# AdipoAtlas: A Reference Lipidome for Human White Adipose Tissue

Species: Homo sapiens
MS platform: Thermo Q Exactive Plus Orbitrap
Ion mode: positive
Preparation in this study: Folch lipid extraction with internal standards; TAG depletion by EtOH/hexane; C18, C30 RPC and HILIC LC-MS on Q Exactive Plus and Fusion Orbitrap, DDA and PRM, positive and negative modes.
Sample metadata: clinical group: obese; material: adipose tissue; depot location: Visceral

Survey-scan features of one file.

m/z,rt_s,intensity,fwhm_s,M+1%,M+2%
198.996,242,2.9e5,4,-,-
359.713,242,2.8e5,6,-,-
754.014,242,2.3e5,5,-,-
798.590,242,2.1e5,6,-,-
272.258,243,1.4e6,6,19,-
400.249,243,4.8e5,26,-,-
321.290,243,2.8e5,5,-,-
324.207,243,2.7e5,203,-,-
755.578,244,1.6e6,12,-,-
738.506,244,6.6e5,15,49,-
228.243,244,4.4e5,5,-,-
782.606,244,4.3e5,11,50,-
202.216,244,4.1e5,7,-,-
383.756,244,2.3e5,13,-,-
732.591,244,2.1e5,4,63,-
714.542,244,1.8e6,10,49,-
705.551,244,2.7e5,7,-,-
369.741,244,2.5e5,19,-,-
403.754,244,2.4e5,11,-,-
745.515,244,2.3e5,9,83,-
346.253,245,2.0e6,7,29,-
740.557,245,3.0e5,4,-,-
766.505,245,2.2e5,8,-,-
326.378,246,6.9e5,5,22,-
496.348,246,6.6e5,8,-,-
214.085,246,3.5e5,9,-,-
177.981,246,2.3e6,82,-,-
716.558,246,9.7e5,12,52,-
699.515,246,4.7e5,9,-,-
590.598,246,2.3e5,6,-,-
199.039,247,2.4e6,5,-,-
720.554,247,2.3e6,6,44,11
293.201,247,2.1e6,5,20,-
704.548,247,1.6e6,10,-,-
209.201,247,1.6e6,6,15,-
239.212,247,1.1e6,5,17,-
340.394,247,9.1e5,5,25,-
316.212,247,7.6e5,5,18,-
732.579,247,6.9e5,12,-,-
355.220,247,3.0e5,13,50,-
